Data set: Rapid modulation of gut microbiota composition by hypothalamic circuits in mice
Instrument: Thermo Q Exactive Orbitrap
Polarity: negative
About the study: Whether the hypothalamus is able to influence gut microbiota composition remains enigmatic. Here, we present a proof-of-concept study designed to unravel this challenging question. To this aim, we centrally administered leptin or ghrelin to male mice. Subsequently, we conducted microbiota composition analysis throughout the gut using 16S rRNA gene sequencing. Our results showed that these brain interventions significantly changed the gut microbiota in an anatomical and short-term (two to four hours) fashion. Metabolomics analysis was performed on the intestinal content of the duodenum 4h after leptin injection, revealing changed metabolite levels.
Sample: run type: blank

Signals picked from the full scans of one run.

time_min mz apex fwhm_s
11.05 91.0044 2.0e8 39
11.05 146.9673 9.8e6 29
11.10 149.9956 1.6e6 354
11.16 191.0498 1.9e6 13
11.16 208.0397 1.5e6 10
11.16 259.0361 5.1e5 13
11.16 187.9427 2.4e5 13
11.21 91.0044 2.0e8 29
11.21 123.0629 1.1e7 16
11.21 122.0595 3.9e5 16
11.21 327.0237 3.1e5 13
11.32 90.9803 2.4e5 29
11.37 68.9958 3.4e5 45
11.48 91.0274 4.0e5 48
11.53 152.0608 1.5e7 13
11.53 220.0476 1.1e6 10
11.53 242.0294 9.6e5 13
11.53 237.0376 7.4e5 10
11.53 151.0574 6.5e5 10
11.53 310.0163 4.6e5 13
11.53 134.0504 2.7e5 13
11.53 174.0424 2.5e5 19
11.58 91.0044 1.9e8 22
11.58 89.0251 2.6e6 116
11.58 378.0042 2.9e5 13
11.69 128.0367 3.3e6 45
11.74 90.9811 3.9e5 39
11.85 112.9870 1.4e7 125
11.85 129.9770 2.7e6 119
11.85 248.9605 1.4e6 26
11.85 180.9740 1.1e6 77
11.85 316.9480 1.1e6 26
11.85 384.9354 7.3e5 23
11.85 452.9228 4.4e5 23
11.85 520.9093 2.7e5 26
11.91 91.0283 3.1e5 32
11.96 91.0044 2.1e8 19
11.96 61.9883 3.5e6 10
12.01 128.0366 3.1e6 51
12.01 312.0046 4.0e5 13
12.07 108.0437 4.0e6 13
12.07 193.0207 2.5e6 13
12.07 176.0308 1.5e6 13
12.07 244.0174 4.8e5 13
12.12 137.0419 6.1e6 16
12.12 90.9813 3.8e5 32
12.17 227.0106 5.2e5 19
12.17 205.0287 5.0e5 13
12.17 294.9974 3.2e5 19
12.33 61.9883 4.3e6 35
12.44 92.0077 4.5e6 16
12.44 68.9958 3.2e5 58
12.55 146.9672 1.2e7 26
12.55 61.9883 4.9e6 13
12.55 89.0251 2.9e6 97
12.55 140.9874 4.1e5 100
12.60 91.0044 2.2e8 74
12.60 102.9578 3.1e5 180
12.76 92.0077 5.1e6 19
12.81 128.0367 4.5e6 29
12.87 61.9883 5.5e6 26
12.87 130.9934 1.0e6 13
12.87 91.0275 3.9e5 35
12.87 90.9805 3.1e5 26
12.87 197.9639 2.4e5 238
13.03 90.9816 3.5e5 23
13.08 61.9883 6.0e6 13
13.08 91.0284 3.0e5 16
13.35 119.9483 6.7e5 64
13.51 61.9883 6.3e6 42
13.51 174.0029 3.5e5 206
13.51 208.9352 3.2e5 170
13.57 91.0044 2.1e8 45
13.62 90.9810 4.2e5 48
13.67 129.9770 1.3e6 96
13.67 68.9958 3.3e5 58
13.73 128.0367 4.2e6 45
13.78 92.0077 4.6e6 13
13.78 91.0277 3.6e5 35
13.83 235.9539 1.1e6 186
13.94 91.0044 2.0e8 23
13.99 111.0214 4.2e5 61
14.10 128.0366 4.7e6 22
14.10 91.0016 1.4e6 26
14.10 90.9812 4.1e5 42
14.10 91.0276 3.4e5 42
14.10 102.0206 3.0e5 23
14.16 146.9672 1.2e7 22
14.58 146.9672 1.2e7 19
14.58 90.9816 3.6e5 19
14.58 157.0129 3.1e5 241
14.58 121.9453 2.4e5 225
14.64 68.9954 2.7e5 13
14.74 160.8431 1.7e6 71
14.74 119.9483 7.5e5 161
14.80 92.0077 4.9e6 51
14.80 91.0278 4.0e5 48
15.01 128.0366 4.0e6 74
15.01 187.8619 3.8e6 67
15.01 189.8589 2.4e6 61
